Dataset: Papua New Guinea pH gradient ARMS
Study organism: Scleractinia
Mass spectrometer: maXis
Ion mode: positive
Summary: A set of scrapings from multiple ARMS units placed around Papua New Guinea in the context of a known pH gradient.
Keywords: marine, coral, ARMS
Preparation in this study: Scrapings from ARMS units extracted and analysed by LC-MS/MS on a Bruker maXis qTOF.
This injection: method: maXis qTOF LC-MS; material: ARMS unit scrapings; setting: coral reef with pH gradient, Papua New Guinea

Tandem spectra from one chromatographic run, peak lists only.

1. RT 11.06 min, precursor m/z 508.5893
   peak_mz          I
=====================
   141.976        515
   226.953        888
   242.928        545
   254.283        646
   256.262        475
   298.909        515
   371.164        686
   393.307        535
   439.314        484
   439.349        999
   439.460        525
   449.007        585
   493.402        464
   506.538        545

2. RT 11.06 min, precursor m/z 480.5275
   peak_mz          I
=====================
   118.907        880
   158.970        850
   160.964        671
   194.972        686
   240.055        746
   242.253        850
   243.938        776
   276.042        716
   320.121        686
   353.187        656
   421.229        686
   436.478        686
   463.259        999
   478.360        686

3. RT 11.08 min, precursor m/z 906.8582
   peak_mz          I
=====================
    90.991        101
   158.966        148
   226.949        419
   229.260         89
   232.881         95
   294.938        138
   362.925        426
   363.916         98
   430.916        999
   431.926        193
   498.904        412
   566.892        223
   567.899        112
   634.885        163

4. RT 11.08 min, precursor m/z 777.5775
   peak_mz          I
=====================
   200.953        666
   226.952        999
   232.897        612
   279.152        687
   294.954        623
   353.067        666
   362.924        892
   363.929        612
   439.372        645
   443.935        677
   475.421        645
   508.598        881
   642.579        602
   774.612        709

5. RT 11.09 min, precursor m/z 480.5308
   peak_mz          I
=====================
   123.942        671
   147.120        756
   149.057        599
   158.957        685
   162.041        628
   163.035        771
   230.993        714
   242.277        571
   256.254        928
   329.236        585
   401.228        699
   405.277        999
   455.359        500
   477.488        614

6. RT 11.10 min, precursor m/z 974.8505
   peak_mz          I
=====================
   226.948        999
   362.929        277
   363.930         96
   430.915        761
   494.583        230
   495.427         95
   497.582         95
   498.899        236
   500.889         98
   566.884        635
   634.874        224
   702.868        192
   703.888        120
   771.834        100

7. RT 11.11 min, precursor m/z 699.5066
   peak_mz          I
=====================
   158.964         96
   159.965         51
   189.147        100
   226.949        999
   294.933        138
   362.924        187
   430.917        215
   498.900         86
   502.545         53
   560.205         55
   613.453         57
   614.442         70
   696.565         66
   697.554         65

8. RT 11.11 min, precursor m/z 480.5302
   peak_mz          I
=====================
   141.982        753
   158.969        703
   226.946        999
   242.283        765
   255.100        456
   256.252        765
   257.119        753
   284.289        469
   285.303        777
   312.320        493
   343.130        469
   459.299        604
   460.353        481
   461.263        789

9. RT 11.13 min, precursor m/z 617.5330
   peak_mz          I
=====================
   125.132        599
   158.961        609
   159.085        590
   164.114        476
   226.952        999
   255.055        428
   280.246        542
   335.253        733
   456.824        542
   506.030        466
   549.478        485
   574.487        485
   614.480        809
   615.586        447

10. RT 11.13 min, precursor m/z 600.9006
   peak_mz          I
=====================
   150.125        140
   157.100        143
   158.963        145
   200.949        192
   216.921        145
   226.950        999
   228.952        209
   294.934        150
   362.922        440
   366.905        172
   430.909        440
   530.520        256
   597.451        135
   598.458        170

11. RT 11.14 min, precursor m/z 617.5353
   peak_mz          I
=====================
   137.106        528
   158.961        999
   204.070        455
   226.945        756
   237.115        423
   265.961        423
   274.894        430
   275.128        471
   295.945        414
   361.266        439
   362.916        423
   376.253        487
   552.476        390
   603.502        423

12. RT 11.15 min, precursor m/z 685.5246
   peak_mz          I
=====================
   158.959        187
   175.126        156
   200.949        136
   219.095        154
   226.947        333
   257.038        143
   362.928        236
   525.824        156
   616.535        238
   616.588        202
   617.509        999
   617.764        159
   618.508        233
   620.514        138

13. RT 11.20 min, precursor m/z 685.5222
   peak_mz          I
=====================
   158.960        124
   182.185        157
   226.948        517
   277.181        129
   361.272        117
   362.919        144
   366.927        137
   383.199        129
   391.905        129
   430.908        311
   614.548        129
   617.126        117
   617.512        999
   618.519        435

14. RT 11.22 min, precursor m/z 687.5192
   peak_mz          I
=====================
   158.959        406
   186.821        286
   200.945        272
   226.949        651
   265.953        513
   270.971        402
   327.230        366
   383.247        312
   401.944        263
   430.915        352
   537.940        290
   617.508        999
   618.513        446
   685.445        964

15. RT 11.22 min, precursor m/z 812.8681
   peak_mz          I
=====================
   134.098        238
   150.127        999
   158.962        298
   333.233        180
   362.923        178
   401.941        277
   404.918        292
   430.920        208
   469.920        271
   498.905        286
   540.893        223
   605.910        289
   608.872        334
   608.883        328

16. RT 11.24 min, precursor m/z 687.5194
   peak_mz          I
=====================
   129.995        362
   158.965        568
   226.950        999
   265.958        543
   301.213        294
   336.922        705
   362.921        416
   430.905        436
   450.413        289
   616.592        362
   617.514        695
   618.519        661
   685.440        612
   685.520        299

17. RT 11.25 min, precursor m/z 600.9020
   peak_mz          I
=====================
   158.963        602
   226.950        999
   279.173        164
   294.933        180
   317.198        216
   326.902        180
   336.923        174
   362.928        851
   366.896        229
   430.905        931
   430.999        219
   448.886        164
   531.541        239
   598.594        177

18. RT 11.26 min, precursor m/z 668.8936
   peak_mz          I
=====================
   159.974        167
   198.135         93
   200.955        123
   226.951        999
   249.217         90
   294.939         92
   362.919        180
   396.872         87
   430.914        322
   472.913         83
   566.888         87
   609.889         87
   634.885         98
   665.452        100

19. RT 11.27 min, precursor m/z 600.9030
   peak_mz          I
=====================
   158.959        483
   200.949        108
   226.949        999
   227.955        166
   228.952         93
   294.937        135
   298.913        115
   320.841         93
   330.257        111
   362.920        153
   366.900         93
   370.132         94
   395.098         94
   430.915        132

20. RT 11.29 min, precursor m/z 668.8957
   peak_mz          I
=====================
   123.116        116
   158.963        299
   226.947        999
   239.240        118
   242.942        135
   362.925        200
   420.883        118
   430.910        379
   462.863        114
   470.147        114
   498.906        151
   566.885        257
   567.914        143
   666.574        175

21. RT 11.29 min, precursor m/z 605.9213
   peak_mz          I
=====================
   129.989        245
   137.050        174
   200.951        367
   222.131        174
   226.946        532
   228.951        200
   265.956        999
   294.935        232
   311.917        161
   336.926        197
   354.885        174
   393.288        171
   492.364        206
   539.173        164

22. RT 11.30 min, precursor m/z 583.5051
   peak_mz          I
=====================
   106.953        251
   117.066        203
   119.088        206
   158.958        516
   174.929        229
   226.949        999
   227.175        203
   237.154        203
   243.941        664
   291.188        218
   294.932        210
   363.932        229
   422.976        206
   580.420        221

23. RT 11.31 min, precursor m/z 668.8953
   peak_mz          I
=====================
   129.986        119
   158.962        288
   225.125        125
   226.950        999
   294.930        222
   362.923        374
   404.918        121
   430.907        550
   464.886        134
   469.897        123
   566.900        258
   573.183        128
   635.900        130
   666.568        119

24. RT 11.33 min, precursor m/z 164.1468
   peak_mz          I
=====================
    93.056         98
   104.048         94
   106.061         90
   120.076        305
   123.094        164
   132.077        100
   134.094        999
   135.102        788
   136.104        149
   140.055        162
   146.094         87
   148.109        198
   149.118        220
   162.123        107

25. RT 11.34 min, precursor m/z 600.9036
   peak_mz          I
=====================
   158.961        259
   226.950        999
   294.930        172
   299.230         85
   315.191         88
   316.210         98
   326.959         85
   337.928         95
   362.924         95
   430.917        142
   430.987         90
   498.905        172
   560.282         90
   597.639         88

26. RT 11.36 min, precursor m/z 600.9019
   peak_mz          I
=====================
   123.111        263
   158.960        233
   226.951        999
   262.991        159
   362.926        501
   400.907        159
   430.914        516
   432.935        172
   466.405        142
   498.894        319
   532.443        218
   560.504        180
   566.899        215
   598.605        157

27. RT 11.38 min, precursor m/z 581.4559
   peak_mz          I
=====================
   107.083        362
   119.087        495
   123.115        715
   137.135        275
   145.097        427
   147.114        456
   149.129        346
   157.100        359
   159.114        336
   177.161        317
   201.165        307
   203.177        414
   226.952        999
   243.944        336

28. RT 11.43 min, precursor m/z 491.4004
   peak_mz          I
=====================
   140.956        511
   151.131        592
   158.962        999
   216.929        662
   219.092        430
   226.958        778
   230.929        639
   298.921        627
   308.808        500
   357.131        360
   377.715        360
   447.232        465
   489.343        511
   489.456        407

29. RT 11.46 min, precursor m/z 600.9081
   peak_mz          I
=====================
   145.105        148
   158.964        345
   194.160        129
   226.951        999
   228.964        131
   273.154        133
   294.946        144
   362.925        767
   430.914        600
   498.907        176
   566.906        176
   597.615        148
   598.430        163
   598.523        602

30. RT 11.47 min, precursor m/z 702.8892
   peak_mz          I
=====================
   158.969        117
   226.959        999
   227.960         85
   265.968         28
   294.947         87
   362.938        333
   363.937         53
   430.931        160
   431.924         58
   433.157         30
   498.909         41
   570.943         50
   637.498         30
   700.644         28

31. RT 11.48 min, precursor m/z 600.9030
   peak_mz          I
=====================
    95.094        116
   119.085        123
   133.105        124
   158.968        230
   171.116        111
   177.170        105
   182.134        137
   198.152        105
   226.959        999
   228.963        105
   235.168        131
   269.148        112
   430.943        105
   598.529        187

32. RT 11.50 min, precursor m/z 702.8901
   peak_mz          I
=====================
   158.980        191
   226.974        999
   227.979         83
   265.990         32
   294.970         97
   309.165         27
   362.966        265
   363.972         42
   430.962        175
   567.019         28
   637.542         47
   658.035         30
   699.566         50
   700.735         27

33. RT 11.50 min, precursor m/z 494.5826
   peak_mz          I
=====================
   107.980        495
   137.022        451
   188.916        407
   226.973        999
   242.087        530
   242.307        601
   254.311        460
   271.340        469
   274.163        433
   280.174        477
   295.161        619
   357.188        539
   361.276        530
   453.033        469

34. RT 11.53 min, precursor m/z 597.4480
   peak_mz          I
=====================
   133.127        147
   158.993        329
   173.167        177
   185.165        165
   209.169        149
   226.992        999
   239.232        163
   243.260        145
   279.112        140
   281.989        142
   283.003        142
   283.324        145
   594.388        145
   595.505        175

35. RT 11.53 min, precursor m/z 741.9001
   peak_mz          I
=====================
   158.992        466
   200.990        603
   226.994        440
   266.010        999
   267.012        189
   294.985        215
   336.989        318
   362.988        381
   402.013        306
   404.989        344
   430.993        303
   498.983        236
   738.748        230
   739.698        195

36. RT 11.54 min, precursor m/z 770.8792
   peak_mz          I
=====================
   227.008        495
   295.010         67
   296.038         75
   363.018        453
   431.024        999
   431.087         58
   432.026         67
   499.028        518
   500.024        116
   567.034        307
   568.040         66
   635.036         74
   637.650         76
   703.044         71

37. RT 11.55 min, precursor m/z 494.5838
   peak_mz          I
=====================
   159.003        999
   160.825        390
   209.144        400
   216.968        428
   262.926        485
   279.182        419
   326.943        428
   359.287        428
   365.022        571
   373.267        352
   424.154        390
   427.456        409
   429.249        390
   492.674        314

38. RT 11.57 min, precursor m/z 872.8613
   peak_mz          I
=====================
   227.022        999
   266.033        180
   295.049        174
   363.040        431
   431.047        290
   499.071        239
   567.069        165
   609.067        233
   611.634        165
   703.169        191
   771.100        248
   839.101        242
   870.708        185
   872.853        368

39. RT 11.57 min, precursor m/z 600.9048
   peak_mz          I
=====================
   123.157        105
   159.011        401
   199.171        105
   201.026        145
   227.024        999
   258.212        114
   295.031        204
   301.296        103
   363.046        436
   394.971        145
   431.052        346
   452.059        107
   500.060        101
   598.716        166

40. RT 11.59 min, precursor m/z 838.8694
   peak_mz          I
=====================
   158.989        104
   226.990        580
   227.990        101
   228.992         94
   266.014         76
   294.993         95
   362.990        616
   363.990         97
   430.994        999
   431.990         80
   498.989        431
   566.990        301
   634.979         78
   703.016         65

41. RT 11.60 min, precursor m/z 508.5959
   peak_mz          I
=====================
   107.983        718
   172.003        460
   174.223        427
   226.991        999
   230.964        651
   236.958        494
   253.184        584
   298.951        572
   317.844        617
   472.869        449
   503.567        427
   505.400        617
   505.489        527
   506.891        505

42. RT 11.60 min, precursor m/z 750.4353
   peak_mz          I
=====================
   141.148         66
   158.989        155
   215.018         79
   226.987         98
   422.946         66
   470.004         71
   531.957         71
   556.936         74
   709.503        999
   710.512        604
   711.507        437
   712.514        173
   747.687         70
   748.640         75

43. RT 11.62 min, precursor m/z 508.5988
   peak_mz          I
=====================
    90.979        649
   129.988        699
   158.966        774
   197.978        674
   226.952        999
   239.095        699
   247.166        637
   257.290        649
   282.301        637
   298.896        761
   371.164        886
   437.256        674
   445.023        612
   489.379        711

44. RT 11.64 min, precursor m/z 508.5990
   peak_mz          I
=====================
   104.990        520
   141.963        611
   158.958        999
   200.952        570
   209.081        570
   226.947        846
   230.200        683
   237.007        540
   266.274        601
   270.321        693
   371.167        500
   391.286        561
   462.968        500
   506.360        551

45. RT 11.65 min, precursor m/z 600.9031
   peak_mz          I
=====================
   158.962        208
   179.098         82
   181.123         76
   201.943         76
   215.180         82
   218.159         79
   226.948        999
   228.957         78
   244.209         82
   259.908         83
   294.941        144
   362.921        184
   430.910        249
   498.904        142

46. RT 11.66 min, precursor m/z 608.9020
   peak_mz          I
=====================
   200.949        999
   226.947        250
   265.963        365
   270.974        139
   294.932        148
   336.925        678
   362.931        153
   364.924        158
   404.915        333
   437.161        136
   472.907        168
   593.622        143
   606.429        173
   606.694        182

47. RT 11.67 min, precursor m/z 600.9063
   peak_mz          I
=====================
   125.024         95
   145.098         92
   158.964        217
   226.949        999
   269.188        103
   277.195         95
   327.903         94
   362.932        546
   383.023        103
   393.304         97
   395.905        113
   430.912        314
   598.583        134
   598.939        112

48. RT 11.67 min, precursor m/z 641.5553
   peak_mz          I
=====================
   148.127        273
   158.966        204
   161.134        204
   226.946        999
   232.892        222
   244.922        259
   247.160        200
   254.095        236
   301.102        222
   315.262        209
   375.940        209
   447.881        313
   449.147        277
   574.514        291

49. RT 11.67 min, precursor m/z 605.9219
   peak_mz          I
=====================
   129.986        288
   158.967        134
   174.949        142
   194.124        139
   197.970        218
   200.949        999
   226.951        638
   235.093        142
   265.957        678
   298.910        139
   327.218        137
   336.935        192
   362.926        154
   369.875        180

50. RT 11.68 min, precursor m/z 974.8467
   peak_mz          I
=====================
   226.953        861
   362.926        841
   430.915        999
   498.905        957
   499.910        286
   566.891        855
   567.890        382
   634.872        328
   702.870        607
   770.856        308
   838.850        267
   907.528        231
   908.528        324
   929.543        222

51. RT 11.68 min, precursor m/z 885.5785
   peak_mz          I
=====================
   216.923        197
   226.066        221
   226.958        512
   265.957        239
   363.940        194
   379.251        190
   404.922        256
   430.927        263
   543.101        200
   548.227        384
   576.223        207
   607.260        999
   608.253        494
   634.879        232

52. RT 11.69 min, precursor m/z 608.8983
   peak_mz          I
=====================
   200.953        317
   226.955        260
   227.966        197
   242.929        157
   265.964        342
   306.950        168
   336.928        999
   362.928        294
   379.918        160
   404.922        454
   407.992        160
   430.914        185
   562.991        163
   606.541        388

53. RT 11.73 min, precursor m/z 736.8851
   peak_mz          I
=====================
   129.988        151
   150.124        144
   158.965        333
   226.951        999
   353.256        140
   362.935        211
   401.932        184
   430.916        462
   498.906        278
   530.857        155
   634.878        255
   702.832        142
   702.874        160
   703.856        162

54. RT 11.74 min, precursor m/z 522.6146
   peak_mz          I
=====================
   123.038        595
   123.113        673
   140.961        471
   158.966        685
   207.132        662
   226.948        943
   230.934        819
   249.946        528
   268.963        651
   270.324        494
   324.090        572
   386.174        561
   389.177        584
   520.578        999

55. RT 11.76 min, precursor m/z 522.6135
   peak_mz          I
=====================
   107.975         74
   158.968         65
   181.948         53
   200.953        103
   226.950        119
   265.966         51
   268.262         56
   320.904         67
   337.020         51
   351.189         49
   397.843         77
   402.210         68
   520.599         87
   522.610        999

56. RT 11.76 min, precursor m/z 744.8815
   peak_mz          I
=====================
   159.976        192
   200.953        307
   226.956        999
   297.976        199
   336.934        523
   362.934        408
   404.380        219
   404.923        250
   430.926        435
   469.943        348
   472.920        506
   515.904        206
   540.903        513
   742.601        203

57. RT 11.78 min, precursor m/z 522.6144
   peak_mz          I
=====================
   157.110        999
   158.973        999
   162.999        544
   200.962        658
   226.968        772
   238.991        519
   239.111        582
   239.138        607
   271.342        620
   296.344        632
   342.189        645
   358.256        734
   506.545        582
   509.366        620

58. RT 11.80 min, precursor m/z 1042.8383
   peak_mz          I
=====================
   158.976        222
   226.974        768
   362.964        353
   430.955        861
   498.948        681
   566.943        999
   634.938        932
   637.944        273
   702.924        652
   704.934        289
   770.930        244
   838.926        244
   905.039        238
   907.594        257

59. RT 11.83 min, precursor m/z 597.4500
   peak_mz          I
=====================
   117.087        206
   135.128        203
   145.124        188
   149.116        200
   157.119        180
   158.984        292
   171.141        310
   175.129        180
   175.174        182
   226.981        999
   266.009        188
   295.038        194
   331.281        211
   362.980        200

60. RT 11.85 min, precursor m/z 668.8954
   peak_mz          I
=====================
   119.103        172
   158.992        358
   226.989        999
   328.956        154
   336.984        154
   362.987        853
   430.990        994
   431.998        175
   465.327        217
   498.986        154
   566.981        220
   634.913        148
   634.995        419
   648.790        199

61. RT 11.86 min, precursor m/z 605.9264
   peak_mz          I
=====================
   111.137        155
   158.987        183
   200.984        672
   211.181        142
   226.986        999
   266.004        376
   267.010        139
   284.347        144
   285.019        139
   293.267        144
   325.262        139
   336.988        337
   362.996        152
   379.988        149

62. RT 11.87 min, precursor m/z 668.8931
   peak_mz          I
=====================
   107.144        142
   123.142        164
   158.992        288
   209.163        215
   226.997        999
   294.996        132
   363.002        528
   363.995        142
   431.003        503
   456.380        171
   499.009        134
   567.001        359
   635.019        208
   666.737        244

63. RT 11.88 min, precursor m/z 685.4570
   peak_mz          I
=====================
   137.119        641
   137.142        568
   150.159        578
   151.163        599
   226.994        999
   229.205        620
   279.083        589
   289.259        536
   349.328        610
   352.976        620
   379.358        526
   479.473        663
   531.331        557
   574.653        536

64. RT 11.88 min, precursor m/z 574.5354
   peak_mz          I
=====================
   109.123        574
   123.142        648
   150.166        574
   158.996        712
   208.985        574
   226.999        999
   228.004        574
   237.211        659
   266.020        616
   323.114        755
   371.226        638
   378.897        585
   519.406        616
   571.972        840

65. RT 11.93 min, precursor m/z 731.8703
   peak_mz          I
=====================
   227.026        568
   362.038        217
   402.075        190
   431.066        205
   431.097        176
   461.273        179
   489.046        188
   499.070        179
   662.743        188
   686.670        486
   687.676        999
   688.685        565
   689.685        334
   729.721        223

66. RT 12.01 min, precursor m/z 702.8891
   peak_mz          I
=====================
   159.019        153
   227.029        999
   228.036         52
   295.043         90
   330.327         31
   345.308         28
   357.065         28
   363.055        444
   365.060         29
   431.068         95
   432.072         41
   432.088         31
   433.062         33
   499.083         89

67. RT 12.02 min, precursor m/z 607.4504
   peak_mz          I
=====================
   130.035        271
   133.031        193
   150.176        183
   159.019        833
   177.230        207
   201.022        680
   202.133        178
   227.030        999
   266.054        842
   268.218        223
   337.039        217
   363.055        259
   448.060        202
   605.735        226

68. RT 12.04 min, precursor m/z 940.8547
   peak_mz          I
=====================
   227.030        999
   295.042        246
   334.064        188
   363.046        384
   431.060        264
   499.087        181
   636.106        166
   703.103        387
   771.124        320
   806.635        188
   839.143        172
   887.575        200
   907.134        261
   939.029        209

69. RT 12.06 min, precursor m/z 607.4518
   peak_mz          I
=====================
   128.999        205
   130.035        352
   141.002        229
   199.027        202
   200.129        468
   201.019        999
   227.027        968
   245.025        236
   266.053        612
   268.216        291
   269.042        195
   270.212        325
   295.026        195
   330.352        192

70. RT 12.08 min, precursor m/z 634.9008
   peak_mz          I
=====================
   159.019        140
   161.025         15
   177.033         17
   226.910         16
   227.029        999
   228.032         37
   229.035         24
   295.039         69
   296.043         22
   363.049        117
   364.060         19
   367.212         17
   431.061         36
   631.805         24

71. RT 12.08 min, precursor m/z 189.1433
   peak_mz          I
=====================
   106.101        186
   115.100        137
   116.095        180
   131.103        153
   132.124        183
   134.141        999
   135.145        189
   144.112        171
   149.174        302
   150.177        125
   160.159        156
   161.176        156
   172.162        220
   174.177         82

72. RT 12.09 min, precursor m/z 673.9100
   peak_mz          I
=====================
   157.158        178
   159.016        175
   201.022        560
   227.029        999
   237.186        149
   266.056        462
   337.040        350
   353.028        184
   363.052        149
   424.051        190
   437.319        152
   452.519        169
   469.527        178
   633.596        184

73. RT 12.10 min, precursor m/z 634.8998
   peak_mz          I
=====================
   159.017        162
   160.025         21
   201.022         31
   214.905         22
   227.028        999
   228.030         24
   229.032         38
   295.037         53
   363.051        126
   364.056         29
   431.065         44
   432.056         27
   599.091         21
   632.777         23

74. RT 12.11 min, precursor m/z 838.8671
   peak_mz          I
=====================
   159.019        102
   227.028        707
   295.037        211
   363.052        877
   365.059         72
   431.063        999
   432.065         91
   433.062         72
   499.073        360
   567.086        136
   568.130         61
   635.096         67
   703.114         76
   836.872         72

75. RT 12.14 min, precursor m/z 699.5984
   peak_mz          I
=====================
   137.143         55
   158.989         40
   226.991        999
   294.990        158
   295.037         32
   300.332         41
   312.069         32
   313.002         33
   362.991        531
   430.993        100
   498.991         45
   629.502         34
   631.675         47
   680.784         56

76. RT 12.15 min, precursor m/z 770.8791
   peak_mz          I
=====================
   158.991         89
   160.999         37
   177.011         47
   226.990        999
   227.994         56
   294.990        149
   362.990        598
   363.994         73
   364.996         38
   372.236         39
   430.991        400
   431.995         55
   498.985        114
   566.984         80

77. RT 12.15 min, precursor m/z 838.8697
   peak_mz          I
=====================
   158.990        174
   175.115         76
   226.990        912
   294.992        160
   362.990        630
   430.991        999
   431.994        235
   498.986        369
   499.986         81
   566.991        144
   567.992        106
   635.000         68
   770.979        136
   836.777         66

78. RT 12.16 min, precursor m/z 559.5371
   peak_mz          I
=====================
   158.990        467
   216.959        660
   218.960        215
   226.990        999
   228.991        193
   284.171        215
   331.243        197
   362.997        229
   422.116        211
   434.967        243
   504.564        234
   511.472        220
   556.654        234
   557.448        211

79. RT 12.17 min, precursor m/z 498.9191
   peak_mz          I
=====================
    91.008        118
   159.017        999
   160.025        124
   163.004         41
   165.165         41
   181.026         41
   216.974         46
   227.029        636
   228.034         90
   229.040         63
   231.002         48
   299.026         39
   345.289         38
   496.745         70

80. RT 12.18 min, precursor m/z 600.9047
   peak_mz          I
=====================
   159.018        393
   179.172         92
   201.029         88
   227.029        999
   228.037         84
   285.004         88
   363.051        554
   365.061         87
   431.063        429
   432.061        159
   465.380         79
   466.402         90
   484.772        117
   567.093         88

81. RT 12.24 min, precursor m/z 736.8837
   peak_mz          I
=====================
   159.018        299
   227.030        999
   228.032        206
   244.029        206
   295.048        232
   363.047        488
   365.127        195
   431.066        307
   499.088        391
   567.095        237
   635.096        410
   665.757        407
   666.766        287
   703.111        419

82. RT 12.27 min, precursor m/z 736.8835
   peak_mz          I
=====================
   159.021        307
   227.030        999
   228.043        207
   295.043        262
   363.051        550
   431.068        870
   465.381        271
   499.073        582
   567.092        284
   635.125        359
   636.103        262
   665.741        556
   666.750        511
   703.126        233

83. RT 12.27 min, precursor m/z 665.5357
   peak_mz          I
=====================
   159.018        217
   176.024        132
   216.997        147
   227.029        999
   244.029        160
   259.010        189
   269.317        145
   285.138        147
   328.351        182
   363.052        340
   421.049        145
   431.061        360
   590.037        136
   662.829        136

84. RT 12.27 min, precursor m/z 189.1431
   peak_mz          I
=====================
   119.105        120
   120.117        181
   129.011        156
   133.124        120
   134.140        999
   135.116        114
   135.153        128
   145.135        134
   146.137         95
   148.915         50
   149.174        273
   150.165        167
   174.174        153
   175.179        103

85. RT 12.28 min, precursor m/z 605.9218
   peak_mz          I
=====================
    74.030        251
   130.034        273
   159.017        555
   198.043        246
   200.071        273
   201.021        726
   210.023        242
   227.029        999
   228.031        229
   266.052        801
   293.361        343
   295.119        233
   321.327        229
   337.047        436

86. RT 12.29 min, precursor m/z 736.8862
   peak_mz          I
=====================
   227.028        999
   234.193        119
   243.002        139
   295.044        350
   329.262        123
   363.049        524
   431.068        709
   467.398        128
   499.073        436
   523.786        119
   567.081        130
   635.105        163
   665.750        433
   667.764        119

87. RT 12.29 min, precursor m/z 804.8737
   peak_mz          I
=====================
   150.182        161
   159.017        286
   227.027        956
   295.035        155
   363.051        999
   365.059        226
   431.066        161
   499.072        201
   567.084        286
   635.093        174
   665.752        297
   667.054        218
   771.118        362
   804.873        253

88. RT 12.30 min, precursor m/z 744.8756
   peak_mz          I
=====================
   201.019        250
   227.028        752
   266.055        382
   337.038        193
   363.044        212
   402.080        389
   431.060        209
   433.372        187
   470.093        547
   473.068        999
   474.064        190
   541.082        215
   541.094        455
   673.861        228

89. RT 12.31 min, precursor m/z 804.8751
   peak_mz          I
=====================
   150.179        141
   227.027        999
   227.079        141
   295.035        130
   302.309        148
   363.043        287
   402.078        139
   431.053        290
   464.032        137
   499.069        299
   567.094        397
   578.784        128
   665.745        278
   703.104        171

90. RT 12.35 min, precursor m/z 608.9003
   peak_mz          I
=====================
   159.015        142
   201.019        999
   227.027        564
   266.053        374
   295.041        142
   337.040        562
   365.050        139
   402.075        178
   405.057        286
   431.062        222
   473.065        176
   475.109        139
   566.623        215
   606.751        230

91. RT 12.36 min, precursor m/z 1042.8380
   peak_mz          I
=====================
   227.029        999
   363.052        629
   379.035        180
   431.063        595
   499.081        569
   567.089        900
   635.099        819
   703.101        542
   704.126        211
   707.086        180
   771.128        290
   771.140        391
   772.120        172
   839.120        193
